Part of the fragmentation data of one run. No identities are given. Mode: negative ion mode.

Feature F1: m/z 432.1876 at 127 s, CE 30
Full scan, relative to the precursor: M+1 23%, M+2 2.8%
61.9870 100

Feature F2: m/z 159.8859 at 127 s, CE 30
61.9870 100
159.8859 50
113.9251 9
113.8927 2

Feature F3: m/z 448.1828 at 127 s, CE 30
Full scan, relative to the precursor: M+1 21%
61.9870 100

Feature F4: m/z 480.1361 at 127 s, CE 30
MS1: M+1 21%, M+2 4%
61.9870 100
216.4801 1

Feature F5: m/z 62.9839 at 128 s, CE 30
62.9841 100
62.9910 31

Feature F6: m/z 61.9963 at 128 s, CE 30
61.9870 100

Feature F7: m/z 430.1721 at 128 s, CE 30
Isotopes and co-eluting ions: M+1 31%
61.9870 100

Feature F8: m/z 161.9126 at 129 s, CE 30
115.9195 100
61.9870 34
161.9126 30

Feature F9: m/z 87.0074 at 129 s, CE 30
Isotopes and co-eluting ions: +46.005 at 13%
87.0076 100
72.9918 9
59.0124 7
57.7174 6

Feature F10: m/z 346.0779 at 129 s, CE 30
61.9870 100

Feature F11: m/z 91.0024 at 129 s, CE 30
74.7918 100
73.1766 95
59.2100 88

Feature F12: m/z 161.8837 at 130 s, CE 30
115.9195 100
61.9870 31
161.8837 16
115.9446 1

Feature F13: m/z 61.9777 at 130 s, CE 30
61.9870 100

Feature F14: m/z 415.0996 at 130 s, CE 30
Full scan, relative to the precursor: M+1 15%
61.9870 100
216.6072 1

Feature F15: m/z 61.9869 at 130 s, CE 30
61.9870 100

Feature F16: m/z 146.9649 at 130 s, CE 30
61.9870 100
87.0073 13
59.0124 4

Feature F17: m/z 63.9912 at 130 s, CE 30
63.9912 100

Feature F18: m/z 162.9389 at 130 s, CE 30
61.9870 100
116.9197 12

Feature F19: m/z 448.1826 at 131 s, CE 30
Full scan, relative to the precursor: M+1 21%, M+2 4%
61.9870 100

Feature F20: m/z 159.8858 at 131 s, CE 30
61.9870 100
159.8859 52
113.9250 10
113.8931 3
57.9742 1

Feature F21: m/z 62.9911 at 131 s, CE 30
62.9841 100
62.9909 29

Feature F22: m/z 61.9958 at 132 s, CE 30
61.9870 100

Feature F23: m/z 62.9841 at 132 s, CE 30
62.9841 100
62.9910 29

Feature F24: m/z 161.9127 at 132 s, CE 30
115.9195 100
61.9870 51
161.9127 29

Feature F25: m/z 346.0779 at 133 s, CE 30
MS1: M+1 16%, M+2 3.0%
61.9870 100
216.2869 2

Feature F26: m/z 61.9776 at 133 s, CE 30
61.9870 100

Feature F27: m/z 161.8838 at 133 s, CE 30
115.9195 100
61.9870 75
161.8837 39
115.8907 2

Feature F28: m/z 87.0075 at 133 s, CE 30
87.0075 100
72.9917 10
59.0128 2
83.1211 2

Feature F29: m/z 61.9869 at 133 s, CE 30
61.9870 100

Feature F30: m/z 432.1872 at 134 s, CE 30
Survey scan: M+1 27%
61.9870 100

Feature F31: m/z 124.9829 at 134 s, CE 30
61.9872 100
55.2723 55
108.8632 53
64.8363 52

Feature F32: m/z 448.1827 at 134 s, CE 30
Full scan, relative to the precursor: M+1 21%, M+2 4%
61.9870 100

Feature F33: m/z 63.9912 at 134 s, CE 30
63.9912 100

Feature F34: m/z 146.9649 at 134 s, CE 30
61.9870 100
87.0075 18
59.0123 1

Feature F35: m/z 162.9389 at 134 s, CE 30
61.9870 100
116.9197 13

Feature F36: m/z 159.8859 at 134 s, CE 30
61.9870 100
159.8859 56
113.9250 11
113.8928 2

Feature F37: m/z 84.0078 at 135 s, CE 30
72.1587 100
76.6299 91

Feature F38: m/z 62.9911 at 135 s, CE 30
62.9841 100
62.9909 29

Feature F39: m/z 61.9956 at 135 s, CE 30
61.9870 100

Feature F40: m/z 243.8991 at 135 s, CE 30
61.9870 100
197.9059 42
243.8993 39
151.9131 2
215.9202 2
103.9190 2
149.9122 1

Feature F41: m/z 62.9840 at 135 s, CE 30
62.9841 100
62.9910 31

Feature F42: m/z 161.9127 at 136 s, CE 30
115.9195 100
161.9127 28
61.9870 28

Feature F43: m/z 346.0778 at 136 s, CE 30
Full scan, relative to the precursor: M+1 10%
61.9870 100
213.5971 4
213.6209 4
64.4089 1
253.0878 1
122.3570 1
178.8069 1

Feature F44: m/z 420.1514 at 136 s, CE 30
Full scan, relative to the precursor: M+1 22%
61.9870 100

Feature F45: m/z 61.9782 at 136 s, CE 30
61.9870 100

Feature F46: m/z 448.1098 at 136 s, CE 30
61.9870 100

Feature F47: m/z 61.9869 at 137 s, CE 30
61.9870 100

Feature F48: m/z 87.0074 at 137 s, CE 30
87.0075 100
72.9916 13
59.0125 4
77.9861 3

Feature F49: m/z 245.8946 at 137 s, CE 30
61.9870 100
245.8948 38
199.9013 37
63.9911 2

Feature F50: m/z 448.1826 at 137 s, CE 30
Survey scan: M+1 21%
61.9870 100

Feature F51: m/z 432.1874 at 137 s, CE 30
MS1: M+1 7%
61.9870 100

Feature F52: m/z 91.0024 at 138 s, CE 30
55.7567 100
86.7093 99

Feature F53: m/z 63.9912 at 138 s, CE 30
63.9912 100

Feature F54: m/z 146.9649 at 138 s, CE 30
61.9870 100
87.0075 15

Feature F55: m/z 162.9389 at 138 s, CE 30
61.9870 100
116.9197 15

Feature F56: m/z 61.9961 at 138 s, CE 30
61.9870 100

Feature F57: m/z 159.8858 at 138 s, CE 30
61.9870 100
159.8859 51
113.9251 17
113.8927 2

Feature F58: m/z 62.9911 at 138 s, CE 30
62.9841 100
62.9908 31

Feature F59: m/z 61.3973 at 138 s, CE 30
61.3976 100
61.8531 49
61.5823 45
61.5784 27
61.7236 25

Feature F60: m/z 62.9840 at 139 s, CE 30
62.9841 100
62.9910 32

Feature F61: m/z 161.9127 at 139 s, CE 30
115.9195 100
161.9127 32
61.9870 24

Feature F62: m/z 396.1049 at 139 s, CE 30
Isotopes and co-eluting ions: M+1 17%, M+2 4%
61.9870 100

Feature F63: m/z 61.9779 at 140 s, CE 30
61.9870 100

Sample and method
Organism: Arabidopsis thaliana
MS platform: Thermo Q Exactive HF hybrid Orbitrap
Preparation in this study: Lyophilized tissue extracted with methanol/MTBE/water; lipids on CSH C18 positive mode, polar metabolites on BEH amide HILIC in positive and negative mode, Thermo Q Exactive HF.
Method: HILIC amide, negative mode
Material: plant tissue
Title: Arabidopsis Nit1 knockout metabolomics
